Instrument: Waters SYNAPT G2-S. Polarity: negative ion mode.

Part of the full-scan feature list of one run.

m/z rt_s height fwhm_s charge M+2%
203.128 311 2.3e3 5 - -
379.143 311 1.2e3 8 1 -
199.097 311 1.2e3 6 - -
448.218 311 1.0e3 5 - -
451.159 311 6.9e2 7 - -
248.899 311 4.1e2 42 - -
145.930 311 3.6e2 15 - -
351.004 311 1.9e2 7 - -
295.130 311 1.7e2 16 - -
1023.957 311 1.4e2 9 - -
243.160 311 1.4e2 6 - -
145.012 311 1.2e2 15 - -
452.196 312 1.7e3 6 1 -
322.071 312 4.5e2 4 - -
240.124 312 3.7e2 7 - -
503.121 312 2.9e2 8 - -
513.128 312 2.2e2 4 - -
376.145 312 1.7e2 27 - -
152.917 312 1.4e2 24 - -
102.970 312 1.2e2 9 - -
483.177 313 1.5e3 6 1 -
200.128 313 5.1e2 5 - -
236.093 313 3.2e2 7 - -
320.153 313 2.6e2 5 - -
885.451 313 2.2e2 4 - -
251.095 313 2.1e2 9 - -
417.215 313 2.1e2 7 - -
391.197 314 8.0e2 6 - -
146.961 314 3.8e2 52 - -
196.097 314 3.7e2 4 - -
271.062 314 2.6e2 4 - -
529.062 314 1.2e2 11 - -
824.486 315 4.4e2 4 - -
637.140 315 2.8e2 8 - -
269.139 315 2.1e2 18 - -
111.008 315 1.9e2 7 - -
389.179 315 1.6e2 3 - -
355.140 316 1.0e3 4 - -
284.150 316 1.0e3 4 - -
761.929 316 9.9e2 10 2 -
278.140 316 3.9e2 5 - -
435.223 316 3.3e2 4 - -
193.035 316 3.1e2 11 - -
352.139 316 1.7e2 4 - -
1069.967 316 1.6e2 12 - -
431.227 316 1.6e2 11 - -
334.133 317 5.6e2 5 - -
373.188 317 4.8e2 5 - -
402.995 317 3.6e2 27 - -
729.869 318 8.6e2 7 2 -
1058.472 318 8.3e2 10 2 -
270.134 318 7.6e2 6 - -
256.154 318 7.2e2 5 - -
509.041 318 6.3e2 15 - -
511.053 318 3.2e2 10 - -
578.124 318 2.6e2 8 - -
350.997 318 1.9e2 15 - -
174.956 319 1.8e3 73 - -
473.146 319 1.2e3 6 1 -
339.109 319 6.2e2 5 - -
429.212 319 3.9e2 9 - -
475.086 319 2.0e2 14 - -
1069.469 319 1.9e2 8 - -
135.008 319 1.8e2 12 - -
268.154 319 1.6e2 16 - -
259.098 319 1.1e2 7 - -
266.140 320 1.0e3 7 1 -
263.127 320 4.5e2 10 - -
381.229 320 2.9e2 6 - -
239.903 320 1.4e2 10 - -
1041.496 320 1.3e2 8 - -
475.093 320 1.2e2 13 - -
306.064 322 4.0e2 4 - -
375.165 322 3.7e2 4 - -
432.224 322 3.4e2 5 - -
271.117 322 3.2e2 9 - -
456.156 322 3.2e2 13 - -
299.056 323 7.5e2 7 - -
142.124 323 3.1e2 4 - -
316.070 323 3.0e2 4 - -
243.160 323 2.9e2 6 - -
345.155 323 2.5e2 10 - -
695.180 323 1.9e2 12 - -
951.469 323 1.6e2 4 - -
379.147 323 1.3e2 8 - -
269.045 324 1.2e3 29 - -
433.114 324 9.5e2 6 - -
171.102 324 4.0e2 15 - -
297.040 325 4.5e2 6 - -
351.003 325 3.8e2 4 - -
637.145 325 2.3e2 7 - -
445.212 325 1.6e2 8 - -
130.041 325 1.5e2 17 - -
455.097 325 1.4e2 4 - -
473.074 326 8.2e2 6 1 -
335.010 326 4.7e2 9 - -
456.161 326 4.7e2 5 - -
223.041 326 2.5e2 4 - -
447.132 326 2.3e2 9 - -
267.122 326 1.9e2 21 - -
283.050 327 1.4e3 5 - -
201.113 327 8.2e2 5 - -
443.167 327 7.4e2 4 - -
319.047 327 6.4e2 4 - -
289.067 327 5.3e2 5 - -
137.096 327 4.3e2 4 - -
255.034 327 1.8e2 6 - -
237.053 328 9.4e2 5 - -
439.160 328 8.9e2 6 1 -
350.004 328 6.2e2 16 - -
341.029 328 3.9e2 5 - -
299.023 328 2.4e2 4 - -
254.140 328 2.2e2 5 - -
382.016 328 2.0e2 38 - -
417.215 328 1.8e2 6 - -
411.975 328 1.7e2 11 - -
234.974 329 6.8e2 19 - -
175.024 329 5.4e2 9 - -
269.139 329 4.9e2 8 - -
439.069 329 3.9e2 3 - -
149.025 329 3.5e2 5 - -
369.119 329 3.2e2 8 - -
527.083 329 2.9e2 6 - -
611.146 329 1.5e2 8 - -
410.128 330 2.0e3 6 1 -
387.166 330 4.4e2 6 - -
225.150 330 2.7e2 14 - -
401.145 330 1.7e2 11 - -
285.172 331 2.5e2 6 - -
379.034 331 2.3e2 23 - -
291.090 331 2.1e2 7 - -
401.018 331 1.3e2 13 - -
260.096 332 2.3e3 15 1 -
214.144 332 1.4e3 3 - -
212.002 332 7.9e2 23 - -
199.134 332 7.0e2 6 - -
225.113 332 3.7e2 6 - -
395.031 332 1.9e2 12 - -
607.134 332 1.5e2 11 - -
336.024 334 4.4e2 8 - -
265.105 334 4.2e2 11 - -
268.155 334 2.5e2 8 - -
537.126 334 1.8e2 4 - -
301.129 335 1.6e3 8 - -
116.035 335 1.4e3 4 - -
350.001 335 2.5e2 11 - -
227.127 335 2.2e2 12 - -
260.986 335 2.0e2 14 - -
124.007 335 1.7e2 7 - -
301.071 336 1.1e3 3 - -
509.039 336 5.9e2 30 - -
393.073 336 5.2e2 17 - -
371.207 336 4.6e2 6 - -
337.031 336 3.4e2 5 - -
447.130 336 2.7e2 5 - -
463.089 336 2.2e2 32 - -
659.767 337 1.3e3 4 - -
196.098 337 1.1e3 4 - -
459.092 337 8.1e2 4 - -
857.177 337 8.0e2 11 1 -
191.020 337 2.8e2 15 - -
304.913 337 2.5e2 45 - -
262.112 338 1.4e3 15 1 -
245.139 338 7.2e2 14 - -
415.188 338 4.0e2 10 - -
229.144 338 3.3e2 4 - -
815.431 338 2.3e2 6 - -
267.066 339 1.3e3 4 - -
175.025 339 1.1e3 7 - -
113.024 339 7.4e2 6 - -
431.229 339 5.9e2 4 - -
166.087 339 5.3e2 4 - -
633.293 339 2.1e2 4 - -
329.160 339 2.0e2 8 - -
378.160 339 1.5e2 15 - -
266.100 340 1.5e3 8 - -
328.071 340 7.8e2 9 - -
419.216 340 5.7e2 5 - -
695.176 340 3.9e2 13 1 -
255.160 340 3.2e2 15 - -
349.083 340 2.8e2 15 - -
762.860 341 5.0e2 4 - -
201.112 341 4.2e2 7 - -
578.124 341 3.2e2 27 - -
285.133 342 9.5e2 5 - -
479.104 342 6.8e2 6 - -
266.140 342 3.6e2 5 - -
385.149 342 3.3e2 6 - -
241.145 342 3.3e2 8 - -
360.111 342 3.0e2 8 - -
248.989 342 2.6e2 14 - -
197.117 343 7.7e2 5 - -
575.270 343 6.2e2 5 - -
395.171 343 3.4e2 7 - -
334.132 343 2.9e2 13 - -
273.076 343 2.3e2 12 - -
529.062 343 2.2e2 13 - -
451.157 343 1.8e2 11 - -
577.120 344 1.2e3 17 - -
222.076 344 7.5e2 4 - -
